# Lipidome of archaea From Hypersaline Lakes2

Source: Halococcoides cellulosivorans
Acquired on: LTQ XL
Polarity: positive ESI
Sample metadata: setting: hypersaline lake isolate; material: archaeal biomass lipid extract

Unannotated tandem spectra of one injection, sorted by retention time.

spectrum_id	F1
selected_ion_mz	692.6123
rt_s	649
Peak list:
657.4589[100%]
658.4945[31%]
675.2695[17%]
676.3795[4%]

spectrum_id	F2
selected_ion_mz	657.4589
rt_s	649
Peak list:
179.1896[3%]
211.2361[2%]
215.2363[35%]
216.1846[3%]
229.1769[6%]
297.3635[9%]
339.2789[3%]
343.2167[4%]
357.1604[5%]
407.0009[1%]
411.4411[1%]
425.4588[9%]
429.3663[21%]
430.2678[4%]
443.3723[100%]
444.4962[16%]
493.4254[2%]
511.3770[13%]
512.4623[3%]
553.3647[5%]
554.3892[3%]
557.3770[3%]
571.3963[48%]
572.4173[9%]
621.3661[12%]
622.5443[4%]
639.3985[10%]
640.5595[2%]

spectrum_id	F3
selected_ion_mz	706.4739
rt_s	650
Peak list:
154.9800[4%]
241.1008[8%]
326.8648[13%]
345.1228[14%]
368.3990[6%]
412.1967[4%]
413.0075[13%]
414.1242[3%]
431.0694[23%]
432.2670[4%]
498.7700[26%]
500.0215[5%]
517.1836[15%]
518.1416[4%]
584.9295[25%]
586.0820[7%]
603.1540[31%]
604.1950[8%]
669.4716[6%]
670.8083[15%]
671.7845[10%]
686.5101[5%]
687.3208[12%]
688.6084[20%]
689.2901[100%]
690.2466[29%]
696.4671[4%]
704.5967[6%]

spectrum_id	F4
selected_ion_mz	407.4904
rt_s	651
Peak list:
360.3575[100%]
361.4446[25%]
389.3084[1%]

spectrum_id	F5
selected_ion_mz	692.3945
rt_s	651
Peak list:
631.4714[2%]
657.4297[100%]
658.4396[29%]
675.4384[17%]
676.3680[3%]

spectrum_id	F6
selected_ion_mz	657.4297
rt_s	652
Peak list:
179.2049[3%]
211.2281[3%]
215.1900[45%]
216.2097[5%]
229.2250[6%]
339.2986[3%]
343.2911[3%]
357.2341[4%]
407.4789[4%]
425.3825[10%]
426.2759[2%]
429.4062[27%]
430.3210[4%]
443.3794[100%]
444.4864[21%]
511.3619[17%]
512.3777[2%]
539.4317[3%]
553.3729[9%]
554.5302[3%]
557.5246[9%]
558.4896[2%]
571.4621[55%]
572.5157[14%]
621.4266[11%]
622.6041[2%]
639.4140[9%]
640.5329[2%]

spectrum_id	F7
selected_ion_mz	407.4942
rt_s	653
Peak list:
360.3921[100%]
361.4082[22%]
405.3333[2%]

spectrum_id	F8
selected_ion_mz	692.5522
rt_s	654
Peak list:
631.6934[1%]
657.4933[100%]
658.4709[32%]
675.5002[18%]
676.5444[3%]

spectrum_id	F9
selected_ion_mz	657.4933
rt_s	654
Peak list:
211.2457[3%]
215.1236[36%]
216.2668[3%]
229.2423[5%]
283.3250[3%]
297.3087[7%]
315.3334[2%]
339.4112[4%]
343.2587[2%]
357.2879[5%]
407.3481[4%]
425.4191[8%]
426.4074[2%]
429.4072[21%]
430.4946[3%]
443.3365[100%]
444.3237[15%]
461.4005[2%]
493.5648[1%]
511.4020[14%]
512.4749[4%]
553.3784[7%]
557.5309[6%]
571.3951[48%]
572.4942[5%]
621.4742[10%]
622.4894[4%]
639.5124[9%]

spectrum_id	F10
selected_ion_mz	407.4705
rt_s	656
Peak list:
360.4096[100%]
361.3733[24%]
362.3826[4%]

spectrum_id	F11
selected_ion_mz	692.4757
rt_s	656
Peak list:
631.5979[1%]
657.4653[100%]
658.4973[33%]
675.3410[18%]
676.4490[4%]

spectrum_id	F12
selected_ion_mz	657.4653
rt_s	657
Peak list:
179.2325[3%]
215.2703[45%]
216.2189[5%]
283.1900[2%]
297.3729[11%]
315.3203[3%]
339.3400[4%]
343.1497[3%]
357.2545[4%]
425.4158[8%]
429.3845[27%]
430.4320[6%]
443.3205[100%]
444.3781[23%]
461.3165[2%]
493.3892[2%]
509.6017[2%]
510.9554[4%]
511.5887[9%]
512.4603[2%]
553.4454[6%]
554.6093[2%]
557.4066[7%]
571.3200[39%]
572.5003[15%]
621.4677[9%]
622.3900[2%]
639.4911[9%]
